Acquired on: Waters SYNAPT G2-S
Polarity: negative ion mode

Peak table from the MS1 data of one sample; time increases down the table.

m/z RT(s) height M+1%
316.122 410 1.0e3 -
632.250 410 9.9e2 34
562.245 410 8.9e2 -
500.279 410 5.6e2 -
150.916 410 5.2e2 -
164.927 410 4.4e2 -
360.913 410 4.2e2 -
431.227 411 3.4e3 -
492.241 411 3.0e3 31
612.280 411 2.6e3 36
547.292 411 1.5e3 38
159.103 411 1.1e3 -
570.309 411 1.0e3 -
490.226 411 7.7e2 34
560.227 411 4.6e2 46
291.082 412 2.1e3 -
272.093 412 1.6e3 17
359.070 412 1.2e3 -
285.065 412 1.0e3 -
146.961 412 1.0e3 -
549.303 412 9.2e2 -
523.325 412 8.9e2 -
413.036 412 8.6e2 -
398.867 412 4.2e2 112
924.555 412 4.1e2 -
561.308 413 2.2e3 36
770.235 414 3.7e3 -
556.246 414 2.2e3 -
628.246 414 2.1e3 -
696.231 414 1.7e3 -
677.350 414 1.5e3 -
610.300 414 1.2e3 -
553.334 414 9.2e2 -
499.251 414 6.5e2 -
569.305 414 6.5e2 -
569.318 414 5.7e2 -
530.279 414 5.3e2 -
704.250 414 5.0e2 -
491.262 414 4.1e2 -
1103.544 415 4.0e3 -
423.273 415 2.3e3 -
854.219 415 1.7e3 -
780.211 415 1.1e3 28
585.281 415 5.5e2 -
364.180 415 4.8e2 -
514.768 416 3.4e3 -
598.237 416 2.8e3 -
1013.576 416 2.5e3 -
559.293 416 2.4e3 36
515.344 416 2.2e3 -
1181.510 416 9.0e2 -
1033.535 416 7.7e2 92
1049.535 416 7.7e2 61
519.331 416 6.4e2 -
682.195 416 6.0e2 -
586.273 416 5.3e2 -
600.238 416 5.0e2 -
642.225 416 4.7e2 -
379.177 416 4.7e2 -
1111.505 416 4.6e2 -
514.875 418 4.1e3 -
514.240 418 4.0e3 -
1067.524 418 3.3e3 -
514.630 418 2.1e3 -
614.207 418 1.7e3 45
1113.520 418 1.7e3 52
626.295 418 1.5e3 37
515.182 418 1.4e3 -
568.202 418 1.0e3 -
1069.524 418 9.6e2 -
1109.512 418 7.4e2 -
513.779 418 6.3e2 -
514.597 419 4.3e3 -
515.123 419 3.3e3 -
515.775 419 2.0e3 -
517.437 419 1.7e3 -
1135.507 419 8.6e2 -
487.236 419 5.8e2 -
644.240 420 2.7e3 33
663.336 420 2.1e3 -
666.222 420 1.7e3 30
712.226 420 1.7e3 38
536.265 420 1.5e3 31
640.228 420 1.4e3 25
599.260 420 8.5e2 -
734.210 420 7.7e2 37
708.214 420 7.7e2 -
599.236 420 7.4e2 -
848.201 420 7.1e2 -
654.200 420 6.0e2 -
570.200 420 5.8e2 -
549.304 421 2.4e3 -
854.217 421 2.1e3 -
922.206 421 1.2e3 21
776.203 421 5.4e2 -
990.191 421 4.6e2 -
672.235 421 4.1e2 -
329.114 422 2.8e3 24
471.310 422 2.4e3 -
365.232 422 1.5e3 -
535.327 422 7.6e2 -
770.238 422 4.8e2 -
561.269 422 4.3e2 -
677.351 423 2.1e3 32
257.175 423 2.0e3 -
332.134 423 1.2e3 -
301.119 423 1.0e3 -
515.154 423 1.0e3 -
585.303 423 8.7e2 -
491.259 423 6.7e2 -
635.340 423 6.0e2 -
746.346 423 5.6e2 -
361.140 423 5.4e2 -
267.114 424 2.5e3 -
501.321 424 2.0e3 -
464.300 424 1.6e3 -
253.098 424 1.6e3 -
578.238 424 1.5e3 37
600.220 424 1.1e3 -
532.233 424 9.8e2 -
569.306 424 8.3e2 -
465.303 424 8.1e2 -
634.227 424 5.5e2 -
359.186 424 5.0e2 -
567.290 424 5.0e2 -
668.207 424 4.8e2 -
544.257 425 3.6e3 35
271.626 425 2.8e3 -
700.232 425 1.2e3 45
415.196 425 1.0e3 -
464.181 425 8.7e2 -
525.305 425 7.4e2 -
508.274 425 6.4e2 -
702.247 425 6.1e2 -
485.219 425 5.2e2 -
554.232 425 4.7e2 -
566.240 426 1.4e3 40
632.247 426 1.2e3 -
503.334 426 5.3e2 -
703.250 427 1.1e3 -
687.255 427 1.1e3 -
665.349 427 5.9e2 -
403.088 427 5.2e2 -
394.886 428 4.4e3 21
356.942 428 2.9e3 -
310.930 428 9.5e2 -
401.217 428 5.2e2 -
715.328 430 4.5e3 41
554.314 430 2.1e3 33
471.310 430 1.9e3 -
413.216 430 9.2e2 -
150.002 430 6.2e2 -
675.335 430 6.0e2 -
421.257 430 5.9e2 -
398.881 430 5.5e2 -
467.191 430 4.7e2 -
351.054 430 4.1e2 -
677.352 431 2.8e3 48
556.295 431 1.4e3 -
563.285 431 1.3e3 -
745.338 431 1.1e3 -
452.921 431 9.5e2 -
181.974 431 9.2e2 -
345.170 431 8.7e2 -
633.328 431 8.7e2 -
407.278 431 8.6e2 -
570.308 431 4.7e2 -
524.271 431 4.3e2 -
568.314 431 4.2e2 -
464.300 432 4.3e3 27
637.318 432 2.4e3 -
501.321 432 2.0e3 41
532.288 432 1.8e3 46
705.302 432 9.9e2 -
651.258 432 4.6e2 -
112.986 433 4.5e3 -
429.188 433 2.1e3 -
529.283 433 1.5e3 -
629.296 433 1.3e3 39
452.182 433 8.6e2 -
530.259 433 6.3e2 -
272.055 433 4.9e2 -
150.916 433 4.0e2 -
528.297 434 3.2e3 18
384.934 434 1.2e3 -
519.330 434 1.2e3 -
661.320 434 1.2e3 37
563.311 434 8.6e2 36
500.278 434 7.5e2 -
369.227 434 6.8e2 -
596.285 434 6.3e2 -
588.896 434 5.1e2 -
514.891 434 4.7e2 -
697.283 434 4.5e2 -
480.178 434 4.3e2 -
469.212 434 4.1e2 -
509.217 435 4.1e3 31
248.960 435 3.1e3 -
335.059 435 2.9e3 21
242.943 435 1.6e3 -
